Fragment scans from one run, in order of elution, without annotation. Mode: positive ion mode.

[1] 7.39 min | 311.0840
* 57.0706 | 55
* 81.0704 | 37
* 106.9895 | 85
* 134.9842 | 137
* 152.9947 | 999
* 162.9790 | 295
* 180.9896 | 991
* 199.0004 | 43
* 222.0159 | 70
* 237.0520 | 71

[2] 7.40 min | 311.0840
* 57.0706 | 56
* 81.0704 | 46
* 106.9895 | 73
* 134.9842 | 123
* 152.9947 | 999
* 162.9790 | 269
* 180.9896 | 977
* 199.0002 | 37
* 222.0161 | 68
* 237.0522 | 76

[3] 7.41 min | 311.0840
* 57.0706 | 64
* 81.0704 | 49
* 95.0860 | 41
* 106.9897 | 74
* 134.9842 | 132
* 152.9948 | 941
* 162.9791 | 271
* 180.9897 | 999
* 222.0163 | 60
* 237.0521 | 73

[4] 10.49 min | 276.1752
* 85.0768 | 97
* 127.0980 | 999
* 150.1025 | 86
* 177.1134 | 112
* 192.1247 | 146
* 218.1402 | 894
* 233.1517 | 88
* 247.7976 | 55
* 273.1758 | 57

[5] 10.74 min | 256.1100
* 70.1018 | 999
* 159.8478 | 300
* 173.0826 | 344
* 213.1138 | 435
* 214.1087 | 652
* 215.1041 | 753
* 216.1116 | 367
* 229.1213 | 345

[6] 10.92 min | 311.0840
* 59.0610 | 806
* 67.9295 | 487
* 85.0765 | 961
* 110.0714 | 831
* 151.0982 | 999
* 163.0981 | 487
* 213.0544 | 488
* 228.1232 | 600
* 237.9876 | 546
* 294.1452 | 717

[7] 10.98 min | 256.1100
* 70.1015 | 999
* 110.0720 | 350
* 137.0825 | 293
* 149.0825 | 404
* 173.0231 | 263
* 173.0817 | 357
* 214.1088 | 675
* 215.1044 | 799
* 216.1126 | 296
* 229.1194 | 517

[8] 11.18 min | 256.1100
* 70.1039 | 557
* 110.0716 | 744
* 111.0793 | 404
* 137.0820 | 405
* 149.0820 | 664
* 173.0822 | 475
* 188.0934 | 771
* 214.1088 | 984
* 215.1044 | 999
* 216.1119 | 400

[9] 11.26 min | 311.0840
* 110.0715 | 999
* 149.0828 | 454
* 151.0971 | 562
* 176.0934 | 461
* 202.1087 | 696
* 227.1047 | 533
* 228.1256 | 526
* 268.1296 | 930
* 269.1521 | 467
* 270.1462 | 775

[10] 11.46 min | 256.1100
* 70.1037 | 443
* 110.0716 | 999
* 135.0665 | 384
* 149.0821 | 553
* 173.0826 | 437
* 214.1084 | 833
* 215.1036 | 886
* 216.1122 | 372
* 229.1205 | 328
* 239.1030 | 296

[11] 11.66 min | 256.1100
* 70.1023 | 999
* 110.0715 | 719
* 111.0790 | 366
* 134.0631 | 325
* 137.0820 | 303
* 149.0822 | 773
* 176.0929 | 525
* 214.1095 | 768
* 215.1042 | 752
* 216.1121 | 408

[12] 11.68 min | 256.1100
* 70.1034 | 995
* 81.0453 | 625
* 110.0714 | 999
* 122.0713 | 634
* 135.0667 | 665
* 149.0822 | 700
* 173.0822 | 641
* 214.1088 | 639
* 215.1047 | 938
* 216.1120 | 611

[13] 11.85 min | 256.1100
* 70.1016 | 999
* 110.0717 | 722
* 122.0711 | 379
* 134.0706 | 435
* 135.0670 | 403
* 149.0826 | 497
* 188.0920 | 420
* 214.1090 | 623
* 215.1041 | 907
* 216.1111 | 398

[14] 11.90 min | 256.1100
* 70.1037 | 999
* 110.0714 | 516
* 111.0797 | 416
* 135.0668 | 446
* 149.0820 | 655
* 173.0833 | 427
* 214.1084 | 481
* 215.1045 | 921
* 216.1115 | 521
* 239.1046 | 392

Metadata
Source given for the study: chemicals
Mass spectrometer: Q Exactive Plus
Study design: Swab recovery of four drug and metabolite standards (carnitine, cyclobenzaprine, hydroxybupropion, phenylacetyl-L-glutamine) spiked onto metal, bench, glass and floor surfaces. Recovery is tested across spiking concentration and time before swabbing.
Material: phenylacetyl L-glutamine
Setting: Glass surface
Time: 10080 min
Dose: 100 uM
Project: Swabbing Project Massive Documents data
